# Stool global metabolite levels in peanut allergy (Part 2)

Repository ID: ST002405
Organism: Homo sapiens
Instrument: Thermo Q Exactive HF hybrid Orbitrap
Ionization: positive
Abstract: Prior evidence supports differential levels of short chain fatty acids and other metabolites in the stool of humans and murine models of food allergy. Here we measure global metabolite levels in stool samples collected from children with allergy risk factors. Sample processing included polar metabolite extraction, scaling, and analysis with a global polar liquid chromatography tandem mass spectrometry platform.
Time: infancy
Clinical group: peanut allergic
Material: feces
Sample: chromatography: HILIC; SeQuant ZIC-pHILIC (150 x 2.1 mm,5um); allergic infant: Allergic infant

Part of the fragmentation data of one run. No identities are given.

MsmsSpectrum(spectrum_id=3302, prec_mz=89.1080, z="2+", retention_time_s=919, mz=[72.045, 72.082], rel=[24, 100])

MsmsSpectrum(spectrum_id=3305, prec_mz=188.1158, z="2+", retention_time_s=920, mz=[84.045, 100.592, 102.056, 117.103, 133.597, 156.108, 165.113, 183.149, 188.116, 246.182], rel=[66, 29, 47, 28, 49, 33, 100, 41, 79, 34])

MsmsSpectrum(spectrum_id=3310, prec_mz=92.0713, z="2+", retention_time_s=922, mz=[56.050, 58.938, 72.287, 72.294, 72.299, 74.061, 78.774, 78.845, 86.367, 92.071], rel=[75, 6, 7, 6, 6, 100, 6, 7, 6, 97])

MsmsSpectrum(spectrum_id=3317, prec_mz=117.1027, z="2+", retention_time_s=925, mz=[72.045, 100.076], rel=[7, 100])

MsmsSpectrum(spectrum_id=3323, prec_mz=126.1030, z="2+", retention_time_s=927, mz=[68.050, 97.077, 109.077, 126.103], rel=[10, 5, 100, 43])

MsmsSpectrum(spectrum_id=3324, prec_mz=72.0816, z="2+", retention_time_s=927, mz=[54.035, 55.055, 69.318, 69.322, 72.082, 75.324, 75.346, 78.654, 82.190, 85.971], rel=[1, 2, 1, 1, 100, 1, 1, 1, 1, 1])

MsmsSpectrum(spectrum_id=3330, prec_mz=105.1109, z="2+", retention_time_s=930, mz=[59.069, 60.082, 61.085, 64.406, 75.900, 79.147, 79.234, 86.518, 105.111, 107.862], rel=[1, 9, 13, 1, 1, 1, 1, 1, 100, 1])

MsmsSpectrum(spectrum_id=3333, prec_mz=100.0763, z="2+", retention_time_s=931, mz=[55.055, 56.050, 58.066, 72.045, 79.182, 79.247, 82.066, 83.086, 96.226, 100.076], rel=[3, 9, 1, 4, 1, 1, 1, 1, 1, 100])

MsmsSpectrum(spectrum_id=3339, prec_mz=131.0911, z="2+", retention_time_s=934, mz=[72.045, 72.082, 114.092], rel=[10, 57, 100])

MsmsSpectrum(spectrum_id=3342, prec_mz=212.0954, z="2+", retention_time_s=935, mz=[58.066, 70.066, 72.082, 90.092, 98.061, 123.011, 125.071, 167.118, 195.113, 212.095], rel=[6, 17, 4, 3, 10, 3, 9, 4, 91, 100])

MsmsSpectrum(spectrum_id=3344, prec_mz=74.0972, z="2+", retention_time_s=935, mz=[56.050, 57.034, 74.097, 77.830, 77.917, 77.961, 78.033, 85.220, 86.355, 89.211], rel=[4, 1, 100, 1, 1, 1, 1, 1, 1, 1])

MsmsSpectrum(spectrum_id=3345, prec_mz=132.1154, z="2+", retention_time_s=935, mz=[72.045, 72.082, 73.049, 73.085, 86.097, 114.092, 115.095], rel=[5, 22, 6, 39, 5, 7, 100])

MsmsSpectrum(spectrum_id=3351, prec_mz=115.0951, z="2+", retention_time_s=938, mz=[55.055, 56.058, 60.045, 61.049, 72.045, 72.082, 73.049, 73.085, 75.490, 115.095], rel=[2, 5, 3, 2, 9, 8, 10, 18, 2, 100])

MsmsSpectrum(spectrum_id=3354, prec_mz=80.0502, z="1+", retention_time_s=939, mz=[53.040, 80.050], rel=[2, 100])

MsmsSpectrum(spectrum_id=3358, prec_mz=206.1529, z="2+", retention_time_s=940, mz=[58.066, 60.082, 70.066, 79.298, 79.351, 84.082, 184.158, 206.152, 241.155, 300.320], rel=[9, 2, 7, 1, 1, 8, 1, 100, 2, 1])

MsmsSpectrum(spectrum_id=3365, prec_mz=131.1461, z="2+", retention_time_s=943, mz=[72.045, 72.082, 114.092], rel=[11, 64, 100])

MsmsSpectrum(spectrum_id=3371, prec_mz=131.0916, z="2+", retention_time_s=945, mz=[60.045, 72.045, 72.082, 114.092], rel=[3, 10, 55, 100])

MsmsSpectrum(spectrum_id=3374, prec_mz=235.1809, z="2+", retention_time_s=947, mz=[58.066, 86.097, 235.181], rel=[6, 100, 48])

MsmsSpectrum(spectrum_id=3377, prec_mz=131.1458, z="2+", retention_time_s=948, mz=[72.045, 72.082, 114.092], rel=[11, 59, 100])

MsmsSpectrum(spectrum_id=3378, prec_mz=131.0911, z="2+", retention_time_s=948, mz=[72.045, 72.082, 114.092], rel=[12, 60, 100])

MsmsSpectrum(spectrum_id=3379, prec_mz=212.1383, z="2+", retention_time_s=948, mz=[58.066, 70.066, 72.081, 90.092, 98.061, 123.011, 125.071, 167.119, 195.113, 212.139], rel=[7, 17, 6, 4, 9, 4, 9, 4, 100, 31])

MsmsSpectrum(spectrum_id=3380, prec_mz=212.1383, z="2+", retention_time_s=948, mz=[58.066, 70.066, 72.082, 90.092, 98.061, 123.011, 125.071, 167.118, 195.113, 212.139], rel=[7, 17, 7, 4, 9, 5, 8, 4, 100, 31])

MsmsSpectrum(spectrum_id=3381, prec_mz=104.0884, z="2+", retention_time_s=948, mz=[58.066, 59.074, 60.082], rel=[13, 3, 100])

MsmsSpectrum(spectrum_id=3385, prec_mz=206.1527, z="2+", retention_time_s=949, mz=[58.066, 60.082, 70.066, 79.348, 84.081, 184.158, 206.152, 241.155], rel=[7, 2, 6, 1, 7, 2, 100, 2])

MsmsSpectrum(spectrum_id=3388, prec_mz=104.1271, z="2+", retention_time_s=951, mz=[58.066, 59.074, 60.082], rel=[12, 4, 100])

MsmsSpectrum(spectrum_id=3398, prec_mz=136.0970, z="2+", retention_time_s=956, mz=[55.055, 56.051, 57.034, 60.045, 82.066, 83.050, 100.076, 101.060, 118.086, 136.097], rel=[21, 19, 16, 22, 11, 32, 39, 20, 46, 100])

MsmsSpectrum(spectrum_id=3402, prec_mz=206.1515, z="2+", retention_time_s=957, mz=[58.066, 60.082, 70.066, 78.650, 84.082, 131.688, 184.157, 206.152, 241.154, 300.314], rel=[5, 1, 5, 1, 6, 1, 1, 100, 2, 1])

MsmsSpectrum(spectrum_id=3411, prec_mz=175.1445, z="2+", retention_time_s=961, mz=[67.055, 84.082, 86.097, 114.092, 130.087, 130.123, 175.144], rel=[5, 100, 3, 5, 67, 10, 99])

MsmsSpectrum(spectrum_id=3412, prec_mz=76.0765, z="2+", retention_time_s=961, mz=[58.066, 76.076], rel=[100, 11])

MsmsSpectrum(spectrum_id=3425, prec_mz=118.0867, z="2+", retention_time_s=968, mz=[55.055, 56.051, 72.082, 78.675, 85.881, 86.363, 89.938, 94.253, 101.060, 118.087], rel=[32, 15, 100, 5, 6, 5, 6, 5, 31, 15])
